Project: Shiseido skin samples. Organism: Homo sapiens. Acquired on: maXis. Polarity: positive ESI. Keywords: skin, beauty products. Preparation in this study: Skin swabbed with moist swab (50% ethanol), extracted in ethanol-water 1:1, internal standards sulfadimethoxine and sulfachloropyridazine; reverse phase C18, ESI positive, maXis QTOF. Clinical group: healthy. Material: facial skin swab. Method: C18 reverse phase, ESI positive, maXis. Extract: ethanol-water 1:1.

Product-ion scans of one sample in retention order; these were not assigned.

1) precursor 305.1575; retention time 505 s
305.154 = 1000 | 280.908 = 101 | 269.867 = 82 | 218.939 = 72 | 215.080 = 74 | 212.108 = 146 | 191.060 = 35 | 186.893 = 15 | 176.007 = 22 | 95.083 = 98

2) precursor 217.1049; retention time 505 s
217.105 = 1000 | 200.932 = 595 | 191.104 = 60 | 153.937 = 194

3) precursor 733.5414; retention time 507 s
733.544 = 1000 | 731.516 = 198 | 730.521 = 45 | 702.501 = 31 | 698.628 = 25 | 696.693 = 30 | 654.719 = 30 | 636.375 = 42 | 580.411 = 25 | 526.351 = 48 | 521.757 = 37 | 515.362 = 32 | 512.681 = 35 | 466.727 = 39 | 400.828 = 26 | 312.294 = 25 | 260.999 = 38 | 257.000 = 11 | 237.168 = 38

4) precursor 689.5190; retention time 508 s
689.517 = 1000 | 687.498 = 120 | 673.522 = 24 | 644.770 = 27 | 595.758 = 15 | 582.985 = 40 | 582.707 = 17 | 578.797 = 33 | 520.723 = 41 | 519.234 = 34 | 518.672 = 26 | 493.374 = 29 | 483.278 = 31 | 460.724 = 8 | 439.774 = 22 | 403.206 = 31 | 343.141 = 25 | 326.202 = 10 | 315.181 = 32 | 199.090 = 24 | 175.140 = 41

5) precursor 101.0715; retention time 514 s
101.337 = 41 | 101.108 = 126 | 101.072 = 1000 | 100.079 = 207

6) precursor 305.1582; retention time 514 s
305.158 = 1000 | 303.144 = 90 | 281.896 = 59 | 260.838 = 119 | 220.024 = 55 | 209.111 = 92 | 173.098 = 105

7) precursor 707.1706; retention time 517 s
707.175 = 1000 | 705.567 = 201 | 705.534 = 204 | 705.468 = 53 | 704.445 = 149 | 703.512 = 161 | 690.722 = 232 | 688.710 = 204 | 687.737 = 170 | 669.560 = 127 | 662.850 = 149 | 659.703 = 146 | 622.741 = 149 | 600.659 = 146 | 580.731 = 133 | 579.478 = 201 | 540.917 = 133 | 460.808 = 201 | 446.719 = 353 | 431.074 = 136 | 422.826 = 146 | 418.259 = 136 | 365.818 = 288 | 133.084 = 347

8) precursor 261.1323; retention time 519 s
261.130 = 1000 | 238.916 = 128 | 202.866 = 72

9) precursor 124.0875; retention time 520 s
124.088 = 1000 | 83.059 = 18

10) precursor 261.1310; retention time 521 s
261.132 = 1000 | 242.194 = 69 | 238.920 = 51 | 226.028 = 28 | 202.080 = 117 | 176.085 = 117

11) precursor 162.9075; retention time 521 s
163.103 = 876 | 163.080 = 649 | 162.907 = 825 | 162.102 = 1000

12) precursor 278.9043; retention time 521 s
278.907 = 1000 | 223.141 = 140 | 218.931 = 161 | 202.937 = 111 | 197.133 = 150 | 191.109 = 169 | 168.034 = 90 | 112.136 = 104

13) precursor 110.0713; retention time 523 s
110.072 = 1000 | 108.518 = 617

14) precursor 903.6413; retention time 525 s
903.632 = 677 | 901.810 = 173 | 901.737 = 151 | 901.597 = 101 | 890.506 = 155 | 882.307 = 72 | 872.604 = 68 | 871.601 = 123 | 842.570 = 66 | 833.686 = 69 | 819.578 = 96 | 767.497 = 107 | 757.662 = 102 | 747.481 = 76 | 737.495 = 115 | 736.495 = 296 | 735.581 = 133 | 735.486 = 1000 | 727.624 = 78 | 694.487 = 96 | 693.485 = 122 | 693.463 = 117 | 676.481 = 89 | 675.441 = 95 | 672.496 = 67 | 659.427 = 67 | 615.655 = 74 | 602.527 = 68 | 591.442 = 96 | 578.520 = 88 | 503.183 = 91 | 472.347 = 96 | 309.280 = 99 | 293.206 = 78 | 260.133 = 97 | 108.964 = 139

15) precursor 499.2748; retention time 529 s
499.273 = 1000 | 497.384 = 118 | 480.802 = 83 | 462.823 = 65 | 461.777 = 51 | 460.783 = 57 | 443.256 = 50 | 408.857 = 61 | 398.829 = 25 | 362.929 = 132 | 341.860 = 43 | 322.866 = 59 | 284.914 = 113 | 283.126 = 74 | 203.227 = 22 | 184.890 = 66 | 162.907 = 84 | 136.958 = 20

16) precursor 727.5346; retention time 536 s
727.533 = 1000 | 698.461 = 125 | 695.509 = 74 | 686.432 = 145 | 686.359 = 36 | 685.773 = 28 | 685.422 = 151 | 680.660 = 89 | 672.569 = 196 | 665.737 = 33 | 642.853 = 133 | 642.443 = 107 | 576.756 = 217 | 560.977 = 166 | 560.370 = 291 | 559.765 = 99 | 559.391 = 896 | 552.770 = 125 | 518.381 = 263 | 517.367 = 306 | 504.738 = 79 | 460.811 = 105 | 428.200 = 265 | 391.175 = 196 | 314.156 = 110 | 304.123 = 283 | 281.147 = 306

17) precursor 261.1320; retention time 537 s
261.132 = 1000 | 111.304 = 13

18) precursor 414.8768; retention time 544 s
413.315 = 147 | 413.274 = 162 | 413.250 = 245 | 396.813 = 165 | 328.035 = 104 | 311.225 = 312 | 301.885 = 128 | 300.882 = 1000 | 278.020 = 177 | 240.917 = 208 | 178.114 = 58

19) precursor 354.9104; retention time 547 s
353.133 = 150 | 338.858 = 221 | 320.879 = 344 | 320.857 = 282 | 285.807 = 48 | 262.042 = 180 | 241.910 = 269 | 240.920 = 1000 | 222.914 = 289 | 218.934 = 197 | 214.969 = 231 | 200.925 = 228 | 158.967 = 330

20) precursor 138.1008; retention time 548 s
138.099 = 1000 | 136.088 = 224 | 120.056 = 302

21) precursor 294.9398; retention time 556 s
293.133 = 192 | 255.142 = 151 | 238.100 = 151 | 226.950 = 1000 | 182.897 = 261 | 158.971 = 349 | 97.105 = 272 | 90.977 = 859

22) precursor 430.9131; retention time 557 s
386.950 = 204 | 368.874 = 269 | 362.821 = 137 | 331.205 = 110 | 322.871 = 326 | 301.882 = 96 | 301.825 = 77 | 300.887 = 391 | 226.951 = 1000

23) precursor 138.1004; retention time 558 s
138.102 = 1000 | 97.079 = 276 | 91.965 = 299

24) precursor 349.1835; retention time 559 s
349.182 = 1000 | 347.210 = 59 | 331.233 = 188 | 303.834 = 203 | 301.889 = 128 | 283.032 = 156 | 280.716 = 59 | 151.096 = 106 | 136.079 = 244

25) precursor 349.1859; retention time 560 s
349.182 = 1000 | 347.284 = 243 | 347.196 = 76 | 279.902 = 52 | 139.923 = 58

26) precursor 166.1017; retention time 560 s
161.990 = 202 | 149.070 = 1000 | 125.085 = 798 | 125.070 = 989 | 124.082 = 820

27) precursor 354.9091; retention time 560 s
353.297 = 149 | 325.203 = 222 | 320.865 = 548 | 310.900 = 379 | 308.915 = 250 | 287.820 = 278 | 240.917 = 1000 | 222.904 = 649 | 218.937 = 278 | 216.914 = 686

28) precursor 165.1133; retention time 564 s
165.117 = 1000 | 148.084 = 212 | 147.935 = 233 | 128.046 = 109 | 107.073 = 260

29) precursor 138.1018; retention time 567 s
138.123 = 158 | 138.103 = 622 | 138.075 = 220 | 138.051 = 191 | 137.106 = 1000 | 137.091 = 311

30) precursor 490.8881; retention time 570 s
489.303 = 350 | 488.225 = 292 | 444.887 = 367 | 428.863 = 171 | 418.892 = 238 | 398.868 = 208 | 381.858 = 200 | 377.883 = 312 | 364.823 = 208 | 348.907 = 267 | 324.863 = 154 | 309.896 = 312 | 308.905 = 1000 | 286.913 = 242 | 262.894 = 337 | 241.920 = 387 | 240.912 = 279 | 226.952 = 242 | 222.903 = 579 | 216.922 = 308 | 184.878 = 225 | 169.962 = 75

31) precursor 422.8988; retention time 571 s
378.875 = 159 | 377.891 = 154 | 376.898 = 173 | 360.848 = 341 | 358.834 = 201 | 338.870 = 192 | 331.883 = 187 | 330.889 = 217 | 312.884 = 91 | 310.258 = 47 | 308.913 = 344 | 301.881 = 195 | 285.006 = 223 | 280.913 = 107 | 280.895 = 170 | 263.891 = 217 | 262.910 = 135 | 241.910 = 132 | 240.919 = 1000 | 225.136 = 135 | 222.906 = 371 | 219.939 = 181 | 162.051 = 330 | 109.100 = 217

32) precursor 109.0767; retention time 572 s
109.076 = 1000

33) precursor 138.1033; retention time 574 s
138.101 = 1000 | 121.074 = 286

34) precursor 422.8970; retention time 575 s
421.211 = 150 | 378.870 = 203 | 376.897 = 239 | 360.858 = 122 | 358.837 = 91 | 352.896 = 99 | 350.887 = 119 | 348.888 = 221 | 342.852 = 173 | 330.879 = 150 | 308.901 = 591 | 294.937 = 178 | 242.929 = 142 | 242.904 = 30 | 240.918 = 1000 | 227.099 = 289 | 222.907 = 421 | 217.057 = 66 | 216.918 = 155

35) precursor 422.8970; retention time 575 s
378.880 = 130 | 376.896 = 469 | 372.987 = 168 | 365.004 = 206 | 360.867 = 270 | 355.070 = 191 | 351.277 = 229 | 342.837 = 232 | 310.889 = 78 | 308.949 = 154 | 308.909 = 487 | 300.883 = 130 | 262.915 = 156 | 242.849 = 142 | 241.926 = 244 | 240.962 = 217 | 240.919 = 1000 | 222.909 = 299 | 221.054 = 90 | 90.977 = 258

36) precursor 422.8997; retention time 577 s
421.338 = 110 | 415.937 = 22 | 402.000 = 100 | 394.792 = 185 | 379.002 = 193 | 377.889 = 74 | 377.217 = 40 | 360.872 = 193 | 360.850 = 247 | 358.848 = 129 | 358.801 = 195 | 354.912 = 122 | 353.062 = 82 | 349.903 = 94 | 348.897 = 257 | 342.955 = 106 | 308.905 = 412 | 288.171 = 145 | 287.993 = 56 | 286.995 = 106 | 281.915 = 219 | 258.923 = 145 | 241.972 = 120 | 241.915 = 351 | 240.920 = 1000 | 226.949 = 217 | 222.910 = 603 | 218.926 = 92 | 198.088 = 143 | 184.882 = 139 | 158.961 = 199

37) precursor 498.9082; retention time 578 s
489.335 = 43 | 444.755 = 172 | 437.871 = 41 | 436.870 = 156 | 433.135 = 103 | 431.475 = 50 | 429.268 = 128 | 390.847 = 103 | 368.982 = 185 | 362.927 = 245 | 322.861 = 117 | 320.866 = 213 | 296.038 = 233 | 294.939 = 142 | 279.902 = 224 | 226.948 = 1000 | 158.968 = 371

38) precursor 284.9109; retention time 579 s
279.898 = 379 | 266.133 = 404 | 263.974 = 131 | 240.917 = 874 | 224.986 = 344 | 218.918 = 293 | 216.946 = 399 | 216.919 = 763 | 80.951 = 1000

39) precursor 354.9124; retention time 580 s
353.366 = 310 | 353.308 = 440 | 338.883 = 425 | 309.163 = 550 | 308.032 = 450 | 288.935 = 300 | 262.101 = 460 | 241.977 = 490 | 240.917 = 700 | 226.956 = 495 | 222.905 = 1000 | 218.941 = 540 | 185.885 = 250 | 175.131 = 455 | 163.131 = 460 | 132.987 = 545

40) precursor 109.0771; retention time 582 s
109.077 = 1000 | 108.079 = 335
